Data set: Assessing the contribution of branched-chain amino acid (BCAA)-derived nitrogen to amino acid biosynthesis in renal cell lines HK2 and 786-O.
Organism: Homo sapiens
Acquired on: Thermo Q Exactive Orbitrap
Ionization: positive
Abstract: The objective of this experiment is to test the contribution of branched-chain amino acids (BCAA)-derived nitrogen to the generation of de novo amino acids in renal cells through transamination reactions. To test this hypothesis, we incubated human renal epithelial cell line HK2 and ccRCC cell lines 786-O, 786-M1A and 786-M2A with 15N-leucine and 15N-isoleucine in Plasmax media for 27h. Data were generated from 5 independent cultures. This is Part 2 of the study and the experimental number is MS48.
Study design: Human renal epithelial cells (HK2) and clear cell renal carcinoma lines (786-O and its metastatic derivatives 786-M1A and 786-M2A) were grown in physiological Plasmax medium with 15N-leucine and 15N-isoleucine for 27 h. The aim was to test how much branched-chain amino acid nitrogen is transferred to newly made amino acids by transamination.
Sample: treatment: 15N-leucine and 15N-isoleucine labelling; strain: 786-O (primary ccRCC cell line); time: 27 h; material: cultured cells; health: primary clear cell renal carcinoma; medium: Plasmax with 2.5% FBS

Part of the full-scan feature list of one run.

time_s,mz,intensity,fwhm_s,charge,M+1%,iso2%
698,646.033,8.7e4,9,-,-,-
700,630.068,8.1e5,13,1,33,-
700,405.008,2.9e5,11,-,-,-
700,342.201,9.9e4,13,-,-,-
700,170.096,9.9e4,161,-,-,-
701,98.984,7.8e5,11,-,-,-
701,88.075,6.9e5,10,-,-,-
701,212.042,5.7e5,10,-,-,-
701,160.180,1.4e5,28,-,-,-
701,168.065,1.4e5,13,-,-,-
701,283.164,1.2e5,167,-,-,-
701,95.060,9.0e4,43,-,-,-
701,226.179,8.2e4,52,-,-,-
701,689.997,7.9e4,5,-,-,-
702,144.065,2.0e5,15,-,-,-
703,170.128,1.2e5,44,-,-,-
703,254.173,1.0e5,39,-,-,-
703,260.185,8.6e4,13,-,-,-
703,262.150,8.5e4,10,-,-,-
705,151.096,2.7e5,400,-,-,-
706,304.299,9.3e4,25,-,-,-
707,324.058,3.7e5,10,-,-,-
707,274.091,1.9e5,10,-,-,-
707,178.107,8.5e4,91,-,-,-
709,129.138,5.3e5,63,-,-,-
709,615.152,2.2e5,11,-,-,-
709,274.909,1.7e5,18,-,-,-
709,308.885,1.4e5,18,-,-,-
709,292.102,1.0e5,9,-,-,-
709,374.856,9.5e4,17,-,-,-
710,162.112,2.3e5,8,-,-,-
710,242.913,8.4e4,12,-,-,-
711,98.984,7.9e5,8,-,-,-
711,202.921,4.2e5,18,-,-,-
711,86.096,2.9e5,22,-,-,-
711,168.945,1.9e5,17,-,-,-
711,159.149,8.6e4,115,-,-,-
711,318.899,7.9e4,11,-,-,-
712,88.075,9.1e5,124,-,-,-
712,234.917,3.0e5,20,-,-,-
